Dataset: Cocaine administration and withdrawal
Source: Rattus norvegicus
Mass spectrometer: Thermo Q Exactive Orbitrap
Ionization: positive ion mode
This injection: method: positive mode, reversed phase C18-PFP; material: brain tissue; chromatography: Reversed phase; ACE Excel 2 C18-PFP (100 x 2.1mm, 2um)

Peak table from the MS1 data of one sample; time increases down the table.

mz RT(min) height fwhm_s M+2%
768.3 2.88 7.3e4 4 -
645.5 2.88 6.6e4 4 -
814.1 2.88 4.5e4 2 -
880.1 2.88 4.4e4 4 -
557.6 2.88 4.3e4 4 -
913.6 2.88 3.9e4 2 -
596.8 2.88 3.8e4 4 -
830.2 2.88 3.4e4 5 -
980.3 2.88 2.8e4 4 -
788.0 2.88 2.8e4 3 -
769.0 2.89 6.2e4 3 -
932.3 2.89 4.2e4 6 -
658.2 2.89 4.0e4 10 -
999.7 2.89 3.6e4 5 -
534.8 2.89 3.3e4 6 -
859.5 2.89 3.3e4 5 -
735.4 2.89 3.2e4 2 -
952.4 2.89 3.1e4 4 -
486.5 2.90 1.3e5 2 -
490.7 2.90 1.2e5 2 -
375.2 2.90 1.2e5 2 -
900.5 2.90 1.1e5 3 -
755.5 2.90 9.7e4 4 -
540.8 2.90 8.1e4 3 -
851.7 2.90 7.4e4 2 -
852.4 2.90 7.2e4 3 -
687.8 2.90 6.4e4 3 -
893.0 2.90 6.3e4 3 -
823.2 2.90 6.1e4 4 -
935.6 2.90 5.5e4 3 -
732.1 2.90 3.6e4 5 -
939.5 2.90 3.4e4 2 -
965.4 2.90 3.3e4 6 -
494.0 2.90 3.3e4 4 -
980.9 2.90 3.0e4 4 -
999.2 2.90 3.0e4 3 -
973.6 2.90 1.3e5 4 -
439.8 2.90 1.2e5 2 -
441.8 2.90 1.1e5 2 -
755.9 2.90 9.4e4 4 -
275.4 2.90 4.0e4 2 -
303.8 2.90 3.8e4 2 -
904.7 2.90 3.8e4 2 -
903.8 2.90 3.7e4 6 -
908.2 2.90 3.6e4 4 -
834.8 2.90 3.5e4 2 -
832.3 2.90 3.4e4 5 -
893.7 2.90 3.3e4 7 -
301.4 2.90 3.3e4 2 -
902.8 2.90 3.3e4 5 -
742.4 2.90 3.1e4 6 -
820.3 2.91 9.6e4 4 -
863.3 2.91 9.4e4 4 -
438.7 2.91 8.8e4 2 -
756.4 2.91 8.0e4 3 -
822.6 2.91 6.8e4 6 -
687.4 2.91 4.9e4 6 -
454.0 2.91 4.6e4 3 -
857.0 2.91 4.4e4 4 -
705.6 2.91 4.4e4 4 -
969.9 2.91 4.0e4 6 -
649.7 2.91 3.7e4 10 -
713.9 2.91 3.6e4 2 -
979.6 2.91 3.4e4 2 -
894.7 2.91 3.1e4 11 -
690.1 2.92 1.1e5 2 -
820.8 2.92 7.9e4 4 -
727.0 2.92 7.1e4 4 -
656.6 2.92 7.0e4 6 -
665.5 2.92 6.4e4 2 -
529.6 2.92 6.3e4 2 -
723.7 2.92 6.0e4 3 -
690.7 2.92 5.7e4 6 -
749.9 2.92 5.2e4 4 -
736.9 2.92 4.9e4 8 -
772.3 2.92 4.7e4 2 -
858.9 2.92 4.5e4 4 -
748.7 2.92 4.3e4 3 -
763.1 2.92 4.3e4 3 -
698.0 2.92 4.0e4 4 -
918.7 2.92 4.0e4 5 -
926.2 2.92 3.7e4 2 -
924.0 2.92 3.3e4 7 -
788.6 2.92 3.2e4 2 -
700.3 2.92 3.1e4 4 -
808.2 2.92 3.0e4 4 -
942.1 2.92 2.8e4 6 -
654.5 2.92 1.3e5 5 -
748.1 2.92 9.3e4 2 -
142.2 2.92 8.0e4 2 -
614.7 2.92 6.6e4 5 -
740.0 2.92 6.4e4 3 -
646.1 2.92 6.3e4 4 -
687.0 2.92 6.3e4 4 -
831.8 2.92 6.0e4 5 -
236.1 2.92 6.0e4 2 -
657.2 2.92 6.0e4 4 -
615.7 2.92 5.8e4 6 -
561.5 2.92 5.2e4 3 -
844.5 2.92 4.7e4 2 -
689.0 2.92 4.5e4 6 -
738.9 2.92 4.3e4 4 -
879.5 2.92 4.0e4 3 -
790.3 2.92 3.9e4 3 -
811.7 2.92 3.9e4 3 -
716.4 2.92 3.9e4 6 -
835.2 2.92 3.7e4 4 -
82.9 2.92 3.5e4 6 -
984.6 2.92 3.4e4 3 -
875.8 2.92 3.4e4 3 -
219.2 2.92 3.4e4 9 -
673.5 2.92 3.4e4 3 -
789.3 2.92 3.1e4 3 -
752.4 2.93 6.7e4 3 -
656.1 2.93 5.5e4 8 -
890.8 2.93 4.8e4 2 -
761.9 2.93 4.6e4 3 -
969.0 2.93 4.0e4 6 -
806.3 2.93 3.5e4 5 -
922.3 2.93 3.3e4 3 -
766.8 2.93 3.1e4 2 -
705.3 2.94 1.2e5 2 29
746.0 2.94 1.1e5 2 -
775.8 2.94 7.9e4 4 -
653.1 2.94 7.5e4 2 -
615.3 2.94 6.8e4 5 -
934.3 2.94 5.9e4 4 -
693.7 2.94 5.7e4 2 -
882.9 2.94 5.7e4 3 -
783.8 2.94 5.2e4 3 -
754.6 2.94 5.0e4 4 -
233.1 2.94 4.9e4 2 -
994.0 2.94 4.8e4 2 -
762.4 2.94 4.7e4 4 -
663.5 2.94 4.6e4 2 -
849.5 2.94 4.1e4 5 -
437.4 2.94 4.1e4 2 -
780.4 2.94 4.0e4 2 -
680.3 2.94 4.0e4 3 -
610.8 2.94 3.9e4 5 -
667.5 2.94 3.4e4 3 -
737.9 2.94 3.4e4 3 -
520.2 2.94 3.1e4 4 -
588.5 2.94 3.0e4 4 -
250.0 2.94 3.0e4 3 -
724.4 2.94 9.2e4 2 -
633.7 2.94 5.6e4 8 -
845.8 2.94 5.0e4 5 -
891.2 2.94 4.8e4 3 -
721.8 2.94 4.6e4 6 -
604.5 2.94 4.5e4 6 -
715.1 2.94 4.3e4 3 -
688.5 2.94 4.1e4 3 -
627.4 2.94 2.9e4 3 -
917.8 2.95 9.1e4 3 -
613.9 2.95 8.7e4 4 -
651.5 2.95 7.5e4 5 -
210.0 2.95 5.6e4 12 -
605.5 2.95 5.2e4 5 -
713.1 2.95 4.8e4 6 -
677.6 2.95 4.4e4 8 -
741.7 2.95 4.4e4 2 -
852.8 2.95 4.3e4 2 -
664.0 2.95 4.3e4 4 -
718.1 2.95 3.6e4 5 -
608.2 2.95 3.6e4 6 -
660.1 2.95 3.6e4 2 -
625.5 2.95 3.2e4 3 -
602.7 2.95 3.1e4 3 -
910.6 2.96 1.1e5 4 -
813.8 2.96 8.1e4 3 -
816.4 2.96 7.7e4 4 -
817.3 2.96 7.2e4 4 -
909.6 2.96 6.7e4 6 -
591.7 2.96 6.2e4 3 -
644.6 2.96 5.5e4 7 -
610.1 2.96 5.4e4 5 -
486.5 2.96 5.1e4 2 -
843.9 2.96 4.6e4 6 -
563.7 2.96 3.3e4 6 -
760.2 2.96 3.0e4 4 -
850.6 2.96 1.1e5 3 -
815.2 2.96 4.2e4 5 -
580.1 2.96 4.1e4 2 -
681.4 2.96 3.5e4 4 -
890.1 2.96 3.1e4 3 -
193.2 2.96 3.0e4 4 -
870.8 2.96 3.0e4 3 -
851.0 2.97 1.2e5 2 -
444.8 2.97 6.1e4 2 -
722.9 2.97 6.0e4 3 -
352.3 2.97 5.6e4 2 -
725.0 2.97 4.9e4 3 -
716.1 2.97 3.8e4 3 -
976.2 2.97 3.2e4 5 -
869.7 2.97 2.9e4 4 -
722.3 2.98 9.9e4 2 -
582.5 2.98 7.2e4 2 -
696.1 2.98 5.5e4 5 -
630.7 2.98 3.5e4 4 -
537.6 2.98 3.0e4 4 -
693.9 2.98 3.0e4 4 -
928.1 2.98 3.0e4 3 -
469.1 2.98 2.9e4 4 -
600.9 2.98 1.3e5 2 -
609.1 2.98 1.0e5 6 -
648.0 2.98 5.6e4 3 -
708.1 2.98 5.2e4 5 -
741.2 2.98 4.1e4 7 -
636.0 2.98 4.1e4 3 -
712.1 2.98 4.0e4 2 -
809.3 2.98 3.9e4 4 -
194.0 2.98 3.8e4 19 -
926.6 2.98 3.7e4 6 -
623.9 2.98 3.5e4 3 -
557.1 2.98 2.9e4 4 -
800.4 2.99 8.5e4 2 -
279.2 2.99 8.4e4 2 -
841.7 2.99 6.6e4 2 -
280.2 2.99 5.4e4 2 -
598.7 2.99 5.4e4 2 -
583.1 2.99 4.8e4 4 -
607.2 2.99 4.6e4 4 -
809.6 2.99 4.4e4 3 -
779.5 2.99 4.0e4 14 -
660.5 2.99 3.9e4 3 -
691.2 2.99 3.6e4 11 -
858.7 2.99 3.5e4 1 -
696.6 2.99 3.1e4 3 -
664.7 2.99 3.1e4 7 -
620.2 2.99 2.9e4 4 -
95.4 3.00 1.1e5 8 -
216.2 3.00 8.0e4 2 -
612.0 3.00 6.8e4 2 -
971.6 3.00 6.6e4 2 -
624.7 3.00 3.8e4 4 -
622.6 3.00 3.2e4 5 -
487.4 3.00 3.2e4 5 -
318.2 3.00 2.8e4 2 -
516.5 3.00 2.8e4 2 -
237.1 3.00 1.2e5 2 -
583.5 3.00 8.3e4 2 -
598.0 3.00 5.6e4 4 -
813.4 3.00 5.4e4 2 -
600.3 3.00 5.2e4 3 -
660.8 3.00 4.4e4 4 -
569.3 3.00 4.3e4 2 -
347.3 3.00 4.1e4 2 -
861.2 3.00 3.4e4 3 -
704.9 3.00 3.4e4 6 -
846.5 3.00 3.3e4 7 -
923.2 3.00 3.0e4 7 -
346.2 3.01 7.7e4 3 -
684.9 3.01 6.7e4 3 -
785.9 3.01 6.5e4 5 -
462.2 3.01 4.2e4 2 -
711.7 3.01 4.1e4 2 -
572.3 3.01 3.9e4 2 -
841.2 3.01 3.8e4 3 -
834.5 3.01 3.5e4 4 -
225.2 3.01 3.3e4 3 -
348.2 3.01 3.3e4 2 -
947.6 3.01 3.3e4 3 -
831.5 3.01 3.0e4 2 -
673.5 3.02 1.1e5 3 -
904.9 3.02 1.0e5 4 -
636.5 3.02 6.9e4 3 -
692.2 3.02 6.3e4 2 -
792.7 3.02 5.0e4 5 -
898.1 3.02 4.8e4 3 -
689.3 3.02 4.7e4 2 -
763.7 3.02 4.1e4 5 -
628.5 3.02 4.1e4 4 -
720.2 3.02 4.0e4 4 -
701.3 3.02 3.9e4 4 -
611.2 3.02 3.8e4 5 -
745.0 3.02 3.5e4 6 -
668.7 3.02 3.3e4 5 -
694.9 3.02 3.1e4 3 -
797.1 3.02 2.9e4 5 -
753.6 3.02 9.6e4 2 -
673.2 3.02 9.5e4 4 -
958.6 3.02 7.9e4 4 -
211.2 3.02 7.3e4 4 -
897.5 3.02 6.9e4 2 -
629.6 3.02 5.2e4 4 -
358.2 3.02 4.2e4 2 -
571.2 3.02 3.9e4 2 -
837.3 3.02 3.8e4 6 -
796.2 3.02 3.5e4 4 -
564.9 3.02 2.9e4 2 -
861.6 3.02 2.9e4 6 -
973.0 3.03 5.8e4 3 -
731.1 3.03 4.8e4 3 -
566.3 3.03 4.4e4 3 -
705.4 3.03 3.5e4 3 -
667.4 3.03 3.2e4 3 -
842.2 3.03 2.9e4 5 -
548.5 3.04 9.2e4 3 -
641.3 3.04 9.1e4 4 -
777.5 3.04 6.3e4 5 -
768.8 3.04 5.0e4 5 -
547.6 3.04 3.8e4 2 -
721.2 3.04 3.3e4 3 -
845.0 3.04 3.1e4 8 -
784.3 3.04 6.6e4 3 -
775.0 3.04 5.8e4 5 -
707.7 3.04 5.4e4 3 -
618.4 3.04 4.8e4 3 -
616.3 3.04 4.8e4 5 -
719.2 3.04 4.6e4 3 -
681.2 3.04 3.9e4 6 -
697.3 3.04 3.6e4 3 -
675.4 3.04 3.4e4 7 -
806.8 3.04 3.3e4 4 -
844.7 3.04 3.2e4 3 -
803.0 3.04 3.2e4 7 -
832.7 3.04 2.9e4 8 -
657.0 3.04 2.9e4 3 -
772.6 3.05 1.2e5 3 -
776.3 3.05 7.8e4 4 -
783.9 3.05 6.5e4 4 -
780.5 3.05 4.8e4 6 -
822.6 3.05 4.1e4 8 -
999.6 3.05 3.7e4 3 -
550.4 3.05 3.7e4 4 -
332.2 3.05 3.3e4 4 -
806.2 3.05 3.1e4 3 -
764.8 3.05 2.9e4 6 -
591.6 3.06 1.2e5 4 -
578.7 3.06 1.2e5 3 -
735.5 3.06 8.4e4 4 -
638.2 3.06 5.2e4 5 -
718.6 3.06 5.1e4 3 -
789.0 3.06 4.7e4 9 -
795.6 3.06 4.0e4 5 -
607.7 3.06 3.7e4 4 -
628.0 3.06 3.7e4 3 -
627.4 3.06 3.5e4 5 -
787.5 3.06 3.5e4 4 -
212.5 3.06 3.4e4 5 -
686.7 3.06 2.8e4 3 -
811.3 3.07 1.3e5 3 -
737.8 3.07 5.5e4 3 -
623.2 3.07 4.7e4 2 -
821.3 3.07 4.5e4 8 -
867.3 3.07 4.2e4 5 -
807.5 3.07 4.1e4 5 -
680.2 3.07 3.6e4 2 -
459.3 3.07 3.3e4 2 -
473.5 3.07 3.2e4 3 -
859.6 3.07 3.1e4 3 -
206.2 3.07 3.1e4 5 -
724.6 3.07 2.8e4 4 -
585.9 3.07 8.4e4 3 -
742.6 3.07 6.6e4 3 -
817.7 3.07 5.6e4 3 -
741.8 3.07 5.1e4 5 -
650.2 3.07 4.5e4 4 -
172.2 3.07 4.0e4 30 -
804.8 3.07 3.1e4 5 -
802.5 3.07 2.9e4 3 -
885.8 3.07 2.8e4 4 -
774.5 3.08 9.5e4 4 -
766.9 3.08 7.2e4 5 -
622.0 3.08 5.9e4 2 -
860.3 3.08 5.5e4 2 -
536.8 3.08 5.1e4 3 -
683.4 3.08 4.7e4 5 -
776.9 3.08 4.1e4 5 -
104.3 3.08 3.4e4 25 -
749.6 3.08 3.4e4 4 -
852.8 3.08 3.3e4 8 -
827.5 3.09 6.4e4 2 -
619.9 3.09 6.1e4 4 -
853.4 3.09 4.6e4 4 -
797.1 3.09 4.1e4 2 -
805.9 3.09 3.7e4 7 -
826.4 3.09 3.7e4 8 -
803.6 3.09 3.4e4 5 -
840.5 3.09 3.3e4 4 -
765.8 3.09 3.3e4 5 -
378.1 3.09 9.0e4 3 -
827.0 3.09 8.9e4 4 -
763.2 3.09 8.7e4 3 -
828.8 3.09 7.3e4 2 -
693.7 3.09 6.5e4 4 -
830.3 3.09 5.7e4 2 -
848.2 3.09 4.4e4 3 -
640.3 3.09 4.1e4 4 -
155.1 3.09 4.0e4 32 -
856.3 3.09 3.9e4 5 -
864.2 3.09 3.8e4 3 -
611.1 3.09 3.7e4 4 -
823.0 3.09 3.5e4 5 -
738.4 3.09 3.3e4 6 -
691.6 3.09 3.1e4 4 -
822.0 3.09 3.0e4 3 -
704.7 3.09 3.0e4 1 -
643.6 3.09 3.0e4 5 -
